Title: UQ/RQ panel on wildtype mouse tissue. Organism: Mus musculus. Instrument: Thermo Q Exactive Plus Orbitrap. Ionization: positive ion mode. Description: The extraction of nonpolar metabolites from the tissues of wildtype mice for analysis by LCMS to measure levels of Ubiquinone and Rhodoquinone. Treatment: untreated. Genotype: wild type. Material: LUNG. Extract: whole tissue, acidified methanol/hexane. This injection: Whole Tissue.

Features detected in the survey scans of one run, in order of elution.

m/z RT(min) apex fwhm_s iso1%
870.722 4.07 3.5e4 6 -
666.454 4.07 2.2e4 7 -
749.531 4.08 3.7e4 21 -
800.557 4.08 3.2e4 12 -
872.745 4.08 2.5e4 6 -
868.717 4.08 2.3e4 4 -
803.604 4.08 2.0e4 2 -
675.507 4.09 2.3e4 6 -
606.462 4.09 2.3e4 9 -
757.602 4.10 3.7e4 3 -
878.494 4.10 2.8e4 4 -
833.423 4.10 2.5e4 9 -
968.663 4.11 2.5e4 7 -
845.492 4.11 2.1e4 4 -
898.743 4.11 2.1e4 6 -
921.753 4.12 3.3e4 6 -
602.522 4.12 2.9e4 9 -
691.457 4.12 2.5e4 6 -
907.516 4.12 2.1e4 10 -
660.490 4.13 2.7e4 13 -
762.616 4.14 3.5e4 4 -
750.523 4.14 3.0e4 4 -
658.510 4.15 5.0e4 27 -
738.495 4.15 3.9e4 7 -
665.004 4.15 3.1e4 6 -
845.520 4.15 3.0e4 7 -
675.496 4.15 3.0e4 4 -
866.714 4.15 2.5e4 4 -
611.625 4.15 2.3e4 13 -
718.555 4.15 2.3e4 7 -
855.736 4.15 2.2e4 7 -
843.695 4.15 2.1e4 7 -
766.529 4.16 5.3e4 10 -
673.524 4.16 3.7e4 11 -
771.411 4.16 3.5e4 5 -
837.560 4.16 3.4e4 7 -
800.579 4.16 3.1e4 4 -
898.772 4.16 3.1e4 4 -
993.673 4.16 2.8e4 6 -
694.455 4.16 2.7e4 9 -
872.767 4.16 2.7e4 4 -
618.414 4.16 2.5e4 9 -
776.453 4.16 2.4e4 9 -
714.549 4.16 2.3e4 9 -
710.595 4.16 2.2e4 4 -
654.550 4.16 2.1e4 18 -
602.602 4.16 2.1e4 2 -
751.567 4.17 3.3e4 4 94
881.610 4.17 3.2e4 4 -
832.633 4.17 3.2e4 18 -
743.555 4.17 2.4e4 11 -
645.475 4.17 2.4e4 2 -
681.505 4.17 2.4e4 15 -
846.626 4.17 2.0e4 22 -
686.532 4.18 5.3e4 19 -
674.502 4.18 3.4e4 6 -
723.044 4.18 3.2e4 12 -
694.027 4.18 3.1e4 14 -
935.566 4.18 2.9e4 5 -
810.101 4.18 2.6e4 7 -
670.522 4.18 2.4e4 15 -
610.502 4.18 2.3e4 14 46
606.973 4.18 2.2e4 4 -
814.654 4.19 4.9e4 3 -
700.545 4.19 4.8e4 20 -
612.505 4.19 4.5e4 12 38
931.684 4.19 3.0e4 6 -
666.448 4.19 2.9e4 11 -
619.964 4.19 2.8e4 10 -
848.638 4.19 2.2e4 12 -
977.704 4.19 2.0e4 6 -
665.010 4.20 3.0e4 9 -
643.531 4.20 3.0e4 10 -
626.500 4.20 2.8e4 20 -
698.540 4.20 2.6e4 5 -
631.471 4.20 2.6e4 17 -
865.687 4.20 2.3e4 7 -
798.650 4.20 2.2e4 4 -
872.747 4.20 2.2e4 4 -
839.129 4.20 2.0e4 9 -
644.373 4.21 4.9e4 7 -
810.569 4.21 3.5e4 6 -
761.599 4.21 3.4e4 7 -
852.602 4.21 3.3e4 10 -
807.529 4.21 3.0e4 7 -
701.540 4.21 3.0e4 5 -
823.609 4.21 2.7e4 2 -
728.413 4.21 2.2e4 14 -
821.598 4.21 2.1e4 7 -
736.046 4.22 5.5e4 12 -
707.025 4.22 5.2e4 10 -
707.478 4.22 5.0e4 6 -
794.088 4.22 4.7e4 10 -
673.508 4.22 4.5e4 7 -
931.694 4.22 4.5e4 2 66
648.984 4.22 4.3e4 11 -
704.514 4.22 3.7e4 10 -
612.357 4.22 3.4e4 7 -
802.620 4.22 3.3e4 14 -
659.523 4.22 3.3e4 10 -
845.650 4.22 2.7e4 5 -
750.516 4.22 2.6e4 8 -
717.564 4.22 2.4e4 3 -
762.590 4.22 2.4e4 7 -
692.530 4.22 2.2e4 2 -
645.450 4.22 2.2e4 2 -
724.605 4.22 2.1e4 7 -
860.688 4.22 2.0e4 7 -
751.496 4.23 3.1e4 4 -
826.663 4.23 2.4e4 5 -
838.634 4.24 4.1e4 8 -
640.547 4.24 2.9e4 4 -
941.724 4.24 2.6e4 7 -
801.629 4.25 3.8e4 6 -
689.526 4.25 3.4e4 4 -
781.096 4.25 2.4e4 4 -
904.713 4.25 2.3e4 5 -
736.543 4.26 5.4e4 10 -
765.066 4.26 5.2e4 11 -
822.605 4.26 4.8e4 10 75
926.687 4.26 4.5e4 6 -
616.467 4.26 3.6e4 28 -
871.718 4.26 3.4e4 5 -
990.733 4.26 2.8e4 10 -
645.524 4.26 2.8e4 10 -
965.632 4.26 2.6e4 10 -
781.637 4.26 2.5e4 10 -
650.541 4.26 2.3e4 9 -
697.519 4.26 2.0e4 13 -
877.575 4.27 5.4e4 18 -
656.386 4.27 5.3e4 54 -
851.595 4.27 5.1e4 10 -
952.685 4.27 5.0e4 13 -
723.456 4.27 5.0e4 8 -
969.660 4.27 4.8e4 20 -
600.473 4.27 4.8e4 18 -
684.371 4.27 4.6e4 19 -
795.519 4.27 4.5e4 8 -
840.555 4.27 4.3e4 16 -
879.293 4.27 4.2e4 9 47
776.432 4.27 4.0e4 14 -
853.575 4.27 3.8e4 9 -
744.436 4.27 3.8e4 26 -
956.746 4.27 3.7e4 7 -
687.521 4.27 3.6e4 21 -
746.563 4.27 3.5e4 4 -
957.734 4.27 3.1e4 4 -
663.013 4.27 3.1e4 10 -
605.529 4.27 3.1e4 6 -
650.439 4.27 3.0e4 12 -
684.567 4.27 3.0e4 11 -
710.465 4.27 3.0e4 9 -
701.526 4.27 3.0e4 5 -
966.649 4.27 3.0e4 12 -
613.350 4.27 2.9e4 46 -
682.568 4.27 2.8e4 10 -
618.424 4.27 2.8e4 7 -
802.488 4.27 2.7e4 17 -
699.526 4.27 2.6e4 14 -
805.531 4.27 2.6e4 6 -
961.708 4.27 2.4e4 7 -
629.610 4.27 2.3e4 10 -
808.561 4.27 2.2e4 6 -
609.349 4.27 2.2e4 5 -
820.468 4.27 2.1e4 9 -
771.605 4.28 4.3e4 21 -
799.591 4.28 4.1e4 10 -
827.618 4.28 3.8e4 5 78
684.551 4.28 3.3e4 6 -
630.500 4.28 2.7e4 19 -
715.427 4.28 2.4e4 6 -
852.126 4.28 2.1e4 9 -
644.508 4.29 4.5e4 6 -
929.707 4.29 4.4e4 7 -
927.717 4.29 4.1e4 9 -
726.595 4.29 3.6e4 11 -
956.733 4.29 3.1e4 15 -
643.518 4.29 2.7e4 7 -
916.679 4.29 2.5e4 2 -
680.582 4.29 2.3e4 8 -
754.502 4.29 2.3e4 15 -
654.581 4.29 2.0e4 3 -
662.525 4.30 5.4e4 10 -
841.664 4.30 5.1e4 15 -
688.524 4.30 4.9e4 15 -
796.647 4.30 4.6e4 12 -
772.616 4.30 3.7e4 8 -
705.488 4.30 3.6e4 9 -
642.499 4.30 3.3e4 3 -
717.574 4.30 3.2e4 4 -
811.530 4.30 3.1e4 20 -
782.634 4.30 2.9e4 10 -
973.738 4.30 2.8e4 2 -
624.569 4.30 2.6e4 10 -
727.576 4.30 2.1e4 14 -
750.621 4.30 2.1e4 7 -
787.599 4.31 4.8e4 30 -
710.472 4.31 3.7e4 11 -
600.349 4.31 3.4e4 26 -
617.508 4.31 3.2e4 22 -
